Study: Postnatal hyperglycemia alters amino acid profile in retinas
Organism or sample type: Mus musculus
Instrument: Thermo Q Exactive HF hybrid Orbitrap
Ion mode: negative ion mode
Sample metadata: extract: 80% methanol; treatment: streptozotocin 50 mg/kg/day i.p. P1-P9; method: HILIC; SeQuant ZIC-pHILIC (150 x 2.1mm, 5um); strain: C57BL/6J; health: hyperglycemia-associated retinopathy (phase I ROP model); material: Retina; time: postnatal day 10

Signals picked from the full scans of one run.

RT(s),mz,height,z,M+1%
135,193.0722,5.1e4,-,-
135,239.1044,4.9e4,-,-
135,227.1044,4.9e4,-,-
135,176.0568,4.6e4,-,-
135,142.0399,4.3e4,-,-
135,137.0709,4.1e4,-,-
135,231.0993,4.0e4,-,-
135,180.0768,4.0e4,-,-
135,257.1152,3.9e4,-,-
135,93.0177,3.9e4,-,-
135,139.0614,3.9e4,-,-
135,266.1156,3.8e4,-,-
135,223.0731,3.8e4,-,-
135,152.0818,3.6e4,-,-
135,170.0462,3.5e4,-,-
135,125.0707,3.5e4,-,-
135,205.0722,3.5e4,-,-
135,220.0832,3.1e4,-,-
135,94.0035,3.0e4,-,-
135,240.0997,2.9e4,-,-
135,192.0881,2.9e4,-,-
135,79.0290,2.9e4,-,-
135,168.0768,2.9e4,-,-
135,240.0885,2.8e4,-,-
135,215.1043,2.8e4,-,-
135,215.0679,2.7e4,-,-
135,176.0931,2.6e4,-,-
135,227.0679,2.6e4,-,-
135,93.0446,2.4e4,-,-
135,181.0721,2.4e4,-,-
135,270.1105,2.4e4,-,-
135,115.0290,2.3e4,-,-
135,214.1090,2.3e4,-,-
135,218.0675,2.3e4,-,-
135,256.0947,2.3e4,-,-
135,174.0411,2.3e4,-,-
135,206.0675,2.2e4,-,-
135,234.0990,2.2e4,-,-
135,253.1202,2.1e4,-,-
135,185.0460,2.0e4,-,-
135,259.0945,2.0e4,-,-
135,222.8313,1.9e4,-,-
135,254.1154,1.9e4,-,-
135,245.1150,1.8e4,-,-
135,195.0878,1.8e4,-,-
135,203.0677,1.8e4,-,-
135,212.0570,1.8e4,-,-
135,219.0880,1.8e4,-,-
135,222.0778,1.8e4,-,-
137,119.0603,6.4e4,-,-
137,67.0289,3.2e4,-,-
137,207.0880,3.1e4,-,-
139,865.5038,1.9e4,-,-
142,788.5457,2.2e4,-,-
142,134.8637,1.9e4,-,-
142,906.5297,1.9e4,-,-
144,878.4992,8.8e4,1,56
144,908.5457,1.8e4,-,-
146,416.7606,1.2e5,2,40
146,746.5139,1.2e5,-,-
146,747.5186,1.1e5,1,44
146,883.5354,8.4e4,1,53
146,857.5196,8.2e4,1,54
146,766.5410,6.9e4,1,46
146,772.5297,5.2e4,-,-
146,240.0586,5.1e4,-,-
146,895.5913,5.0e4,-,-
146,381.2465,4.9e4,-,-
146,93.0177,4.5e4,-,-
146,773.5333,4.3e4,-,-
146,810.5304,4.0e4,1,42
146,789.5282,3.1e4,-,-
146,489.2773,2.6e4,-,-
146,775.5485,2.5e4,-,-
146,439.2465,2.3e4,-,-
147,314.0774,3.4e4,-,-
147,285.2221,3.2e4,-,-
147,166.0394,3.0e4,-,-
147,562.5212,2.6e4,-,-
147,84.0443,2.4e4,-,-
147,646.6147,2.1e4,-,-
147,404.7605,2.0e4,-,-
147,167.0367,2.0e4,-,-
147,91.0052,2.0e4,-,-
149,313.0782,1.7e5,-,-
149,107.0239,1.6e5,-,-
149,106.0201,1.2e5,-,-
149,184.0619,1.1e5,-,-
149,188.0568,8.2e4,-,-
149,223.0277,8.0e4,-,-
149,104.0242,6.7e4,-,-
149,80.0242,5.7e4,-,-
149,200.0569,4.8e4,-,-
149,178.0724,4.0e4,-,-
149,147.0301,3.9e4,-,-
149,325.2889,3.8e4,-,-
149,697.2920,3.7e4,-,-
149,179.0565,3.6e4,-,-
149,309.2222,3.1e4,-,-
149,159.0301,3.0e4,-,-
149,178.0612,3.0e4,-,-
149,238.0840,2.6e4,-,-
149,121.0588,2.5e4,-,-
149,149.0539,2.5e4,-,-
149,190.0805,2.4e4,-,-
149,297.0468,2.4e4,-,-
149,353.2000,2.2e4,-,-
149,205.1086,2.2e4,-,-
149,93.0276,2.2e4,-,-
149,111.0381,2.0e4,-,-
149,132.0191,2.0e4,-,-
149,394.7656,1.9e4,-,-
149,96.0317,1.9e4,-,-
151,762.5087,1.7e5,1,49
151,866.5559,1.5e5,1,60
151,766.5230,1.3e5,1,40
151,401.2000,1.2e5,1,21
151,536.5049,1.1e5,1,39
151,842.5562,9.9e4,1,45
151,305.2152,9.5e4,-,-
151,353.2155,8.5e4,-,-
151,311.0694,8.5e4,-,-
151,894.5874,8.1e4,-,-
151,564.5364,7.8e4,1,48
151,367.2309,7.4e4,-,-
151,355.2640,6.8e4,-,-
151,116.9333,6.6e4,-,-
151,183.0104,6.3e4,-,-
151,788.5249,6.1e4,-,-
151,848.6040,5.6e4,1,54
151,846.5875,4.9e4,1,47
151,342.2467,4.8e4,-,-
151,357.2798,4.6e4,-,-
151,297.0602,4.0e4,-,-
151,134.0586,3.8e4,-,-
151,774.5451,3.6e4,-,-
151,368.2626,3.4e4,-,-
151,309.2796,3.1e4,-,-
151,370.2780,2.9e4,-,-
151,438.7450,2.7e4,-,-
151,359.2954,2.7e4,-,-
151,279.1623,2.2e4,-,-
151,673.4820,1.8e4,-,-
153,291.1998,1.7e5,1,17
153,309.1527,1.6e5,-,-
153,329.2482,1.6e5,1,20
153,305.2483,1.5e5,1,21
153,323.1683,1.4e5,1,16
153,359.1531,1.1e5,-,-
153,331.2638,1.1e5,1,22
153,447.1339,9.8e4,-,-
153,818.5561,9.2e4,1,53
153,337.1840,8.6e4,-,-
153,870.5877,6.4e4,1,52
153,336.3269,5.9e4,-,-
153,121.0283,4.1e4,-,-
153,255.1593,3.5e4,-,-
153,722.5134,3.5e4,1,52
153,436.2450,3.2e4,-,-
153,716.5242,2.8e4,-,-
153,938.5562,2.7e4,1,85
153,179.0928,2.6e4,-,-
153,834.5081,2.5e4,-,-
153,738.5089,2.4e4,-,-
153,282.1106,2.4e4,-,-
153,333.2796,2.0e4,-,-
155,295.1369,1.7e5,1,20
155,283.1370,1.1e5,-,-
155,345.1103,6.8e4,-,-
155,250.1444,5.3e4,-,-
155,269.2483,3.4e4,-,-
155,239.1396,2.7e4,-,-
155,98.9657,2.6e4,-,-
157,291.1600,1.8e5,-,-
157,295.2274,1.7e5,1,17
157,793.5442,1.1e5,-,-
157,277.2169,1.0e5,-,-
157,301.2169,1.0e5,1,20
157,319.1910,7.5e4,-,-
157,548.2188,7.4e4,-,-
157,281.1214,6.9e4,-,-
157,345.2430,6.6e4,-,-
157,311.2666,6.1e4,-,-
157,299.2780,4.9e4,-,-
157,307.2640,4.8e4,-,-
157,449.1497,4.7e4,-,-
157,343.2275,4.2e4,-,-
157,764.5093,3.1e4,-,-
157,321.2431,2.6e4,-,-
157,92.0323,2.5e4,-,-
157,341.1788,2.5e4,-,-
157,321.2199,2.4e4,-,-
157,125.8979,2.1e4,-,-
158,249.1525,1.7e5,1,12
158,248.0795,1.3e5,-,-
158,249.1855,1.2e5,-,-
158,241.2168,5.9e4,-,-
158,209.0846,4.9e4,-,-
158,385.1777,4.7e4,-,-
158,247.1698,4.5e4,-,-
158,233.1541,3.7e4,-,-
158,226.0840,3.4e4,-,-
158,235.1697,3.2e4,-,-
158,869.5743,2.1e4,-,-
158,213.0774,2.0e4,-,-
160,225.1854,1.6e5,1,16
160,106.0593,1.2e5,-,-
160,251.2012,6.1e4,-,-
160,239.1283,5.8e4,-,-
160,281.1426,4.0e4,-,-
160,205.1590,4.0e4,-,-
160,419.1838,3.5e4,-,-
160,355.1678,2.7e4,-,-
160,267.1961,2.3e4,-,-
160,279.1963,2.0e4,-,-
160,120.0430,2.0e4,-,-
162,295.1547,7.9e4,-,-
162,239.1647,7.4e4,-,-
162,117.0195,6.5e4,-,-
162,237.0888,6.3e4,-,-
162,258.1529,5.6e4,-,-
162,132.8667,4.8e4,-,-
162,293.2660,4.8e4,-,-
162,235.1367,4.1e4,-,-
162,299.2587,4.1e4,-,-
162,207.1382,3.2e4,-,-
162,319.2271,2.7e4,-,-
162,361.2382,2.7e4,-,-
162,292.1633,2.6e4,-,-
162,197.0824,2.4e4,-,-
162,195.1381,2.4e4,-,-
162,271.1911,2.0e4,-,-
163,244.1371,1.4e5,-,-
163,191.0929,1.0e5,-,-
163,319.1547,9.7e4,-,-
163,220.1460,9.0e4,-,-
163,269.2119,7.5e4,-,-
163,185.0824,7.3e4,-,-
163,213.1853,6.9e4,-,-
163,230.1041,6.7e4,-,-
163,271.2276,6.0e4,-,-
163,252.0998,6.0e4,-,-
163,307.1547,5.8e4,-,-
163,229.0836,5.8e4,-,-
163,189.0884,4.7e4,-,-
163,143.0352,4.6e4,-,-
163,255.0995,4.4e4,-,-
163,209.1539,4.4e4,-,-
163,210.1063,3.9e4,-,-
163,237.1490,3.6e4,-,-
163,241.0837,3.6e4,-,-
163,305.1392,3.4e4,-,-
163,107.0155,3.2e4,-,-
163,241.0715,3.1e4,-,-
163,109.0507,3.1e4,-,-
163,267.0997,3.0e4,-,-
163,243.1961,2.9e4,-,-
163,197.0572,2.9e4,-,-
163,207.0879,2.5e4,-,-
163,264.0999,2.4e4,-,-
163,176.0931,2.3e4,-,-
163,97.0283,2.0e4,-,-
163,763.5613,1.9e4,-,-
163,158.0349,1.7e4,-,-
165,106.0201,1.0e5,-,-
165,568.2683,8.7e4,1,32
165,524.2987,7.1e4,1,29
165,215.1646,6.6e4,-,-
165,249.1491,6.5e4,-,-
165,321.1702,6.5e4,-,-
165,315.2538,6.4e4,-,-
165,241.1804,5.7e4,-,-
165,389.1816,5.4e4,-,-
165,296.1322,4.4e4,-,-
165,293.0861,3.7e4,-,-
165,125.8991,3.7e4,-,-
165,268.1342,3.5e4,-,-
165,269.1391,3.3e4,-,-
165,183.1380,3.0e4,-,-
165,299.0260,3.0e4,-,-
165,158.0542,2.7e4,-,-
165,423.2205,2.6e4,-,-
165,401.0875,2.6e4,-,-
165,201.1487,2.5e4,-,-
165,429.1550,2.5e4,-,-
165,110.0235,2.2e4,-,-
165,226.1091,2.1e4,-,-
165,227.1646,2.1e4,-,-
165,285.2068,2.0e4,-,-
165,174.0856,1.8e4,-,-
166,215.9699,1.6e5,-,-
166,219.1747,1.3e5,1,19
166,217.9669,4.1e4,-,-
166,313.2382,3.9e4,-,-
166,241.1439,3.6e4,-,-
166,336.1273,3.4e4,-,-
166,209.1175,3.2e4,-,-
166,311.2224,2.4e4,-,-
166,213.1424,2.2e4,-,-
166,223.1333,2.2e4,-,-
168,291.1236,4.0e4,-,-
168,211.1332,3.2e4,-,-
168,297.1374,1.8e4,-,-
170,213.1488,6.8e4,-,-
170,204.9457,2.4e4,-,-
171,187.1330,1.1e5,-,-
171,169.1224,9.7e4,-,-
171,329.2331,7.9e4,-,-
171,253.1441,7.7e4,-,-
171,227.0708,6.0e4,-,-
171,584.3571,5.7e4,1,29
171,582.3416,5.5e4,-,-
171,196.0243,5.4e4,-,-
171,298.1445,5.0e4,-,-
171,599.3204,4.8e4,1,31
171,619.2895,4.8e4,1,37
171,464.3142,4.3e4,-,-
171,311.1860,4.2e4,-,-
171,462.2991,3.2e4,-,-
171,153.0910,2.8e4,-,-
171,225.1490,2.3e4,-,-
171,134.8636,2.2e4,-,-
171,437.2757,1.8e4,-,-
173,556.3256,1.6e5,-,-
173,500.2784,1.4e5,1,29
173,223.1809,1.3e5,1,16
173,270.1166,1.1e5,-,-
173,478.2939,6.6e4,1,25
173,436.2830,5.7e4,-,-
173,215.0932,5.6e4,-,-
173,277.1078,3.6e4,-,-
173,163.1117,3.3e4,-,-
173,333.1974,3.3e4,-,-
173,199.1331,3.3e4,-,-
173,249.0317,3.1e4,-,-
173,628.3264,2.8e4,-,-
173,379.2337,2.6e4,-,-
173,258.1164,2.6e4,-,-
173,409.2356,2.2e4,-,-
173,134.8650,2.0e4,-,-
173,191.1067,1.7e4,-,-
174,155.1067,8.1e4,-,-
174,148.0249,3.0e4,-,-
174,153.0178,2.8e4,-,-
174,453.2817,2.5e4,-,-
174,249.1129,2.4e4,-,-
174,155.0135,2.3e4,-,-
174,250.0572,2.3e4,-,-
174,133.0114,2.1e4,-,-
174,257.9670,1.9e4,-,-
174,174.0237,1.8e4,-,-
176,177.0911,4.2e4,-,-
176,315.1746,4.0e4,-,-
176,202.0897,3.8e4,-,-
176,249.1702,1.9e4,-,-
176,228.0074,1.8e4,-,-
177,221.0813,7.3e4,-,-
179,116.0242,1.1e5,-,-
179,210.0777,1.0e5,-,-
179,160.0505,9.1e4,-,-
179,135.0552,6.8e4,-,-
179,133.0396,6.6e4,-,-
179,146.0348,6.5e4,-,-
179,174.0663,6.4e4,-,-
179,156.0556,5.5e4,-,-
179,169.0510,5.2e4,-,-
179,202.0535,5.2e4,-,-
179,146.0461,4.3e4,-,-
179,201.1123,4.3e4,-,-
179,224.0936,3.9e4,-,-
179,269.1153,3.9e4,-,-
179,119.0351,3.6e4,-,-
179,191.0565,3.5e4,-,-
179,117.0446,3.4e4,-,-
179,226.0728,3.0e4,-,-
179,147.0553,2.8e4,-,-
179,158.0349,2.7e4,-,-
179,282.1105,2.7e4,-,-
179,214.1091,2.6e4,-,-
179,232.0833,2.5e4,-,-
179,278.1154,2.4e4,-,-
179,197.0572,2.4e4,-,-
179,249.0888,2.4e4,-,-
179,270.1106,2.2e4,-,-
179,185.0460,2.0e4,-,-
179,174.0411,2.0e4,-,-
179,222.0780,2.0e4,-,-
179,176.0455,2.0e4,-,-
179,206.0675,1.9e4,-,-
179,178.0805,1.9e4,-,-
179,94.0035,1.9e4,-,-
179,122.0541,1.9e4,-,-
179,121.0588,1.7e4,-,-
180,256.1007,9.1e4,1,13
180,173.1173,8.6e4,-,-
180,106.0205,8.3e4,-,-
180,198.0698,5.0e4,-,-
180,301.1575,4.4e4,-,-
180,557.3292,4.4e4,-,-
180,305.1181,4.1e4,-,-
